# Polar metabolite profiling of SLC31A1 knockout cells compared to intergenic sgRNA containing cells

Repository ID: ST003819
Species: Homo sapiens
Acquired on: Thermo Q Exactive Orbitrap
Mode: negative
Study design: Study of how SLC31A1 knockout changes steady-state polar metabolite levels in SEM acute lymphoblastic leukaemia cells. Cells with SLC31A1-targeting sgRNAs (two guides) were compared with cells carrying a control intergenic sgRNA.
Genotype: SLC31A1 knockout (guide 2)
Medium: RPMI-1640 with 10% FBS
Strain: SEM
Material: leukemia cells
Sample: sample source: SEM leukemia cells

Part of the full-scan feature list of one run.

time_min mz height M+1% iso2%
8.92 371.019 1.8e6 20 -
8.96 195.051 4.2e6 7 -
8.98 369.085 1.8e6 13 -
9.00 165.040 3.9e8 6 1
9.00 339.074 1.9e8 11 3
9.00 338.078 4.8e7 - -
9.00 353.070 2.7e6 12 -
9.02 373.044 3.3e6 13 -
9.02 331.088 3.2e6 12 -
9.04 87.009 2.5e6 - -
9.10 331.072 8.5e6 - -
9.15 87.009 1.9e6 - -
9.17 106.996 1.9e6 - -
9.27 115.004 8.6e6 4 1
9.31 145.062 1.3e7 5 1
9.38 217.035 4.2e6 10 -
9.40 94.980 1.5e7 - -
9.42 124.007 1.3e7 2 5
9.44 131.046 1.7e6 5 -
9.46 163.025 6.7e6 - -
9.52 323.062 4.4e6 14 3
9.56 188.057 5.1e6 7 -
9.65 247.046 2.1e6 - -
9.69 277.056 2.9e6 12 -
9.69 182.009 2.8e6 7 -
9.77 106.996 2.6e6 - -
9.79 214.049 1.8e6 5 10
9.83 182.059 3.7e6 6 -
9.83 244.059 1.8e6 8 18
9.85 146.046 8.6e7 5 1
9.85 96.969 3.0e6 - -
9.85 152.060 2.1e6 - -
9.85 102.056 1.7e6 - -
9.87 128.035 2.2e7 5 1
9.88 174.041 3.2e7 7 1
9.88 409.099 1.9e6 - -
9.88 130.051 1.8e6 5 -
9.94 106.996 2.8e6 - -
10.00 137.041 2.1e6 - -
10.04 503.054 2.0e7 19 8
10.04 304.061 5.1e6 11 5
10.04 506.058 2.9e6 17 7
10.10 171.006 1.3e7 4 -
10.10 75.009 7.1e6 2 -
10.10 363.033 2.8e6 9 2
10.12 426.022 3.3e6 11 4
10.19 106.996 2.8e6 - -
10.23 123.999 5.6e6 - -
10.23 164.056 4.3e6 - -
10.31 606.074 2.8e6 21 6
10.33 147.030 2.1e7 6 1
10.33 117.019 8.8e6 4 1
10.35 277.943 2.1e7 7 9
10.37 217.035 2.8e6 11 -
10.39 458.902 1.7e6 - -
10.46 191.020 1.5e7 7 51
10.46 209.030 4.0e6 8 1
10.48 129.019 1.0e7 6 -
10.48 87.009 4.2e6 4 -
10.48 409.043 3.2e6 13 4
10.48 401.057 2.4e6 14 4
10.48 111.009 2.4e6 - -
10.48 383.047 1.8e6 16 -
10.48 391.032 1.7e6 15 -
10.50 75.009 3.6e6 - -
10.52 101.024 3.1e6 - -
10.52 106.996 2.4e6 - -
10.52 135.030 1.7e6 - -
10.56 105.019 2.4e6 - -
10.58 145.014 6.5e6 6 -
10.58 407.027 4.0e6 15 -
10.58 425.038 3.6e6 14 -
10.60 163.025 1.7e7 6 1
10.60 75.009 1.1e7 2 1
10.62 207.015 1.6e7 7 2
10.62 423.022 6.3e6 16 -
10.62 422.026 1.7e6 - -
10.64 415.037 2.3e6 16 -
10.70 145.014 2.5e6 - -
10.73 105.019 1.3e7 10 -
10.73 106.996 2.8e6 - -
10.75 245.971 8.1e6 9 5
10.75 103.004 2.0e6 5 -
10.77 105.019 4.2e7 3 -
10.79 395.027 2.2e6 14 5
10.79 377.017 2.0e6 11 -
10.85 115.004 3.8e6 5 -
10.85 355.015 2.0e6 12 4
10.87 105.019 6.8e7 0 1
10.87 363.001 6.6e7 12 3
10.87 362.005 1.7e7 - -
10.87 177.004 1.3e7 6 1
10.87 396.971 3.1e6 12 14
10.87 168.991 2.8e6 - -
10.87 106.022 2.1e6 - -
10.87 291.016 1.8e6 10 -
10.89 318.015 2.5e6 - -
10.89 219.032 1.7e6 8 -
10.91 133.014 5.2e7 4 1
10.91 319.011 8.9e6 10 3
10.93 179.056 1.6e7 7 1
10.93 365.053 1.7e6 15 -
10.99 505.988 1.3e7 13 4
11.02 527.956 2.6e6 25 15
11.02 115.004 2.0e6 - -
11.08 247.046 1.8e6 11 -
11.12 123.999 5.4e6 - -
11.14 75.009 3.0e6 3 -
11.14 217.035 2.0e6 8 -
11.16 393.012 2.0e7 15 3
11.16 392.016 5.3e6 - -
11.16 106.996 2.9e6 - -
11.16 191.020 1.6e6 10 -
11.20 136.033 3.9e6 - -
11.20 565.049 1.9e6 17 6
11.22 207.015 2.2e7 7 2
11.24 135.030 9.1e7 0 1
11.24 423.022 6.1e7 13 4
11.24 422.026 1.5e7 - -
11.26 133.014 2.6e6 - -
11.33 106.996 3.3e6 - -
11.41 105.019 2.5e7 - -
11.43 132.030 1.1e7 4 1
11.43 175.036 9.9e6 5 1
11.43 75.009 2.1e6 - -
11.49 123.999 6.2e6 - -
11.59 261.948 9.9e6 7 9
11.64 118.998 1.5e7 4 1
11.64 106.996 3.6e6 - -
11.64 335.043 1.8e6 11 -
11.64 335.006 1.6e6 13 -
11.68 149.009 6.0e6 4 2
11.70 201.004 5.0e6 8 2
11.72 245.030 2.1e7 10 2
11.82 123.999 7.6e6 - -
11.88 390.981 2.5e6 16 5
11.90 88.988 7.9e6 - -
11.90 165.040 6.1e6 5 1
11.90 313.004 5.1e6 6 4
11.90 209.030 3.0e6 8 -
11.92 282.993 2.3e6 - -
11.94 88.988 3.7e7 - -
12.00 158.009 2.2e6 6 -
12.04 88.988 6.8e7 2 1
12.04 298.917 1.7e7 - -
12.04 220.939 1.7e7 4 4
12.04 148.955 6.3e6 3 3
12.04 210.972 4.3e6 2 5
12.04 376.894 3.7e6 14 10
12.04 482.961 2.3e6 9 4
12.04 299.916 1.6e6 24 -
12.09 270.939 2.8e6 - -
12.11 288.949 1.2e7 - -
12.11 287.953 2.9e6 - -
12.11 366.927 2.4e6 19 12
12.19 219.015 2.9e6 8 -
12.25 217.035 2.7e6 9 -
12.25 96.960 2.3e6 - -
12.27 140.983 4.6e6 5 -
12.27 231.015 2.5e6 - -
12.29 88.988 4.1e6 - -
12.33 372.971 2.5e6 14 -
12.35 191.020 2.8e7 7 2
12.35 88.988 3.1e6 - -
12.37 111.009 2.3e6 7 -
12.43 207.015 2.4e6 7 -
12.60 123.999 1.3e7 - -
12.64 304.079 2.3e6 11 -
12.72 349.041 1.7e6 13 -
12.90 197.987 2.9e8 8 5
12.90 106.996 9.9e6 7 7
12.91 153.997 1.2e8 7 5
12.91 123.999 1.8e7 6 5
12.93 197.978 1.8e6 - -
13.09 189.004 1.6e6 8 -
13.23 116.983 8.3e6 4 -
13.29 172.958 2.3e6 - -
13.51 229.959 1.9e6 - -
13.67 172.958 4.6e6 - -
13.75 94.981 8.3e6 - -
13.83 320.063 1.2e7 13 2
13.83 302.052 7.3e6 12 2
13.83 240.051 1.6e6 11 -
13.95 140.983 7.2e6 6 1
14.30 154.947 3.7e6 - -
14.30 232.925 2.2e6 - -
14.32 173.104 2.1e6 7 -
14.36 172.958 7.6e6 - -
14.54 94.981 8.6e6 - -
14.72 94.981 8.2e6 - -
14.82 172.958 6.2e6 - -
14.82 194.906 5.5e6 - -
14.82 116.928 1.9e6 - -
14.84 94.981 9.4e6 - -
14.94 94.981 8.5e6 - -
15.28 94.981 8.5e6 - -
15.56 238.892 3.0e6 - -
15.60 94.981 8.8e6 - -
15.64 406.903 2.0e6 20 14
15.84 410.960 4.6e6 16 -
